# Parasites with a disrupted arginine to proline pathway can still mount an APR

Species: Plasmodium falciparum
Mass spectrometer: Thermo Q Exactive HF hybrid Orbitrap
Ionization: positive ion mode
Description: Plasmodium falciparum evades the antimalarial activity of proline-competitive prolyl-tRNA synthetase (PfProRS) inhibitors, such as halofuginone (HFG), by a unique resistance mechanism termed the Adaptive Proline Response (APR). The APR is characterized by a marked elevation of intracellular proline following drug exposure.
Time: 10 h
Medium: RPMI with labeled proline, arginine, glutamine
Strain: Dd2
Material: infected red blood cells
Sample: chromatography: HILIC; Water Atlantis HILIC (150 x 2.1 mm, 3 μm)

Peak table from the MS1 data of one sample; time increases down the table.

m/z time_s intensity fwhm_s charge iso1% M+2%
216.085 272 1.2e6 3 - - -
199.188 272 5.5e5 31 - - -
130.159 273 2.2e6 4 - - -
195.087 273 6.3e5 7 - - -
118.065 274 9.9e5 2 - - -
158.027 274 2.8e6 4 - - -
196.169 274 2.7e6 3 - - -
141.000 275 9.3e5 5 - - -
202.216 275 6.7e5 3 - - -
216.085 275 1.3e6 2 - - -
130.159 275 2.4e6 2 - - -
202.216 275 8.0e5 1 - - -
118.065 276 1.1e6 2 - - -
195.087 276 6.7e5 2 - - -
265.003 276 6.4e5 61 1 4 -
179.040 276 4.8e5 5 - - -
152.107 277 4.2e5 2 - - -
198.185 277 3.6e6 1 - - -
118.065 277 1.2e6 3 - - -
158.027 278 2.6e6 1 - - -
141.000 278 9.6e5 3 - - -
118.065 278 9.5e5 1 - - -
139.050 278 6.5e5 1 - - -
130.159 278 3.1e6 1 - - -
195.087 278 6.7e5 2 - - -
428.282 279 5.1e5 6 - - -
100.075 279 2.7e6 2 - - -
158.027 279 2.8e6 2 - - -
550.628 280 8.8e5 3 1 41 7
195.087 280 6.6e5 4 - - -
179.040 280 4.9e5 3 - - -
130.159 280 3.2e6 1 - - -
139.050 280 1.3e6 2 - - -
289.292 281 2.1e6 6 - - -
216.085 281 1.4e6 2 - - -
125.090 281 7.5e5 6 1 4 -
100.075 282 2.7e6 3 - - -
289.292 282 2.3e6 2 - - -
158.027 282 2.8e6 2 - - -
216.085 282 1.4e6 4 - - -
141.000 282 1.1e6 3 1 8 -
139.050 283 1.5e6 4 1 7 -
599.502 283 4.2e5 3 1 45 -
289.292 283 2.7e6 2 - - -
118.065 283 1.1e6 2 - - -
601.518 283 9.4e5 4 1 43 -
118.065 284 1.1e6 1 - - -
158.027 285 2.9e6 2 1 7 -
196.169 285 2.6e6 2 - - -
125.090 286 5.8e5 4 - - -
603.534 286 1.5e6 5 1 40 -
575.502 286 7.7e5 4 1 43 -
331.303 286 3.7e5 17 - - -
118.065 286 1.1e6 2 - - -
313.273 286 6.4e5 7 - - -
358.330 286 4.8e5 13 1 26 -
100.075 286 2.5e6 3 - - -
326.377 286 5.5e5 3 1 25 -
286.273 286 4.1e5 13 1 20 13
316.284 286 3.7e5 18 1 18 -
196.169 287 2.6e6 4 - - -
141.000 287 1.1e6 4 - - -
400.250 287 5.1e5 3 1 21 -
158.027 287 3.0e6 4 - - -
100.075 287 2.6e6 1 - - -
577.518 287 1.4e6 5 1 41 8
242.284 287 8.7e5 2 1 17 -
83.081 288 8.5e5 1 - - -
118.065 288 1.1e6 8 - - -
298.346 288 7.0e5 2 - - -
393.310 289 8.4e5 3 1 28 -
333.320 289 8.3e5 2 - - -
366.291 289 3.1e6 2 1 27 31
83.333 289 1.2e6 2 - - -
177.043 289 5.6e5 15 - - -
202.216 289 1.9e6 4 - - -
141.000 289 1.1e6 9 - - -
186.227 289 7.0e5 3 - - -
333.329 290 2.7e6 2 1 14 -
83.332 290 1.1e6 2 - - -
134.096 290 7.3e5 3 - - -
341.260 290 4.0e5 3 - - -
135.104 290 4.1e5 2 - - -
91.053 291 2.8e6 3 1 8 -
76.324 291 1.5e6 2 - - -
305.311 291 9.6e5 2 - - -
365.279 291 5.2e5 3 - - -
305.809 291 3.8e5 3 - - -
302.800 291 3.8e5 3 - - -
196.169 291 2.7e6 4 - - -
76.325 291 1.2e6 3 - - -
305.292 291 1.1e6 2 - - -
330.314 291 1.0e6 3 1 24 -
212.237 291 7.2e5 3 - - -
77.038 291 3.7e5 3 - - -
158.027 291 2.6e6 3 - - -
380.270 292 8.3e5 4 1 28 -
100.075 292 2.8e6 6 - - -
276.268 292 2.3e6 2 1 20 -
302.283 293 1.8e6 2 1 23 -
286.310 293 4.9e5 2 1 22 -
330.299 293 1.8e6 4 - - -
300.289 293 1.5e6 2 1 17 -
368.424 293 1.3e6 3 1 31 -
376.320 293 1.2e6 3 - - -
352.239 293 9.9e5 3 1 23 34
91.053 293 6.2e5 5 - - -
390.336 293 5.5e5 4 - - -
86.577 293 5.2e5 3 - - -
100.075 294 2.4e6 1 - - -
239.148 294 1.1e6 6 - - -
501.053 294 7.2e5 29 - - -
86.576 294 6.4e5 2 - - -
258.278 294 1.9e6 2 1 24 -
382.286 294 5.0e5 3 - - -
328.357 294 3.7e5 2 - - -
358.367 294 3.0e6 2 1 24 5
283.049 294 4.4e5 27 - - -
245.266 294 4.1e5 5 - - -
340.393 294 4.0e5 2 - - -
158.027 295 2.3e6 3 - - -
372.242 295 4.2e5 2 - - -
242.284 295 7.4e5 3 1 20 -
102.128 295 4.0e5 5 - - -
200.237 295 3.7e5 5 - - -
198.185 295 3.4e6 3 - - -
244.263 295 2.5e6 5 - - -
100.075 295 2.4e6 2 - - -
198.128 295 5.0e5 2 1 17 -
230.247 295 4.0e5 3 1 16 -
176.961 296 3.7e5 18 - - -
388.320 296 1.0e6 4 1 32 -
312.362 296 9.9e5 2 1 19 -
499.056 296 9.4e5 29 - - -
289.263 296 6.4e5 2 1 21 -
330.336 296 5.5e5 2 1 19 -
79.568 296 4.3e5 3 - - -
168.065 296 3.8e5 3 - - -
118.065 296 9.6e5 2 - - -
497.059 296 7.8e5 27 - - -
187.144 296 7.0e5 12 - - -
302.305 296 4.0e5 2 - - -
214.253 297 1.1e6 3 1 19 -
272.294 297 8.1e5 3 - - -
72.071 297 4.4e5 6 - - -
360.289 297 1.3e6 3 1 24 -
198.185 298 3.6e6 2 - - -
196.169 298 2.4e6 4 - - -
144.982 298 1.2e6 7 - - -
118.065 298 1.1e6 5 - - -
182.190 298 3.8e5 3 - - -
100.075 298 2.5e6 3 - - -
144.982 299 1.5e6 2 - - -
177.043 299 6.2e5 5 - - -
231.170 299 4.1e5 3 1 18 -
187.225 299 1.7e6 2 - - -
146.980 299 6.7e5 6 - - -
285.046 299 7.3e5 26 - - -
158.096 299 5.0e5 2 1 14 -
179.040 300 6.3e5 10 - - -
102.128 300 4.9e5 4 1 9 -
287.043 300 4.7e5 28 - - -
217.154 300 1.1e6 2 1 11 -
442.059 300 4.7e5 29 - - -
198.185 300 3.4e6 2 - - -
100.075 300 2.5e6 2 - - -
141.000 300 8.1e5 3 - - -
122.097 301 4.1e5 3 - - -
187.225 301 1.1e6 3 - - -
165.113 302 7.9e5 2 - - -
198.185 302 3.2e6 1 - - -
196.169 302 2.3e6 1 - - -
143.118 302 5.6e5 3 - - -
100.075 303 2.4e6 2 - - -
179.040 303 6.8e5 3 - - -
118.065 303 8.5e5 1 - - -
177.043 303 6.6e5 3 - - -
198.185 303 3.3e6 2 1 14 -
187.225 303 9.6e5 3 - - -
102.128 303 5.7e5 6 - - -
196.169 304 2.4e6 6 - - -
100.075 304 2.4e6 2 - - -
102.128 304 5.1e5 2 - - -
158.027 304 2.5e6 2 - - -
141.000 304 8.9e5 5 - - -
143.118 304 6.9e5 2 - - -
138.049 305 4.2e5 2 - - -
216.085 305 1.0e6 2 - - -
165.113 306 9.2e5 5 - - -
179.040 306 6.5e5 5 - - -
122.097 307 7.3e5 2 1 9 -
100.075 308 2.3e6 3 - - -
143.118 308 8.7e5 1 - - -
141.000 308 6.9e5 2 - - -
122.097 308 7.1e5 1 - - -
165.113 309 9.9e5 7 - - -
179.040 309 7.1e5 2 - - -
100.075 309 2.1e6 1 - - -
122.097 311 7.6e5 4 - - -
199.189 311 4.1e5 2 1 7 -
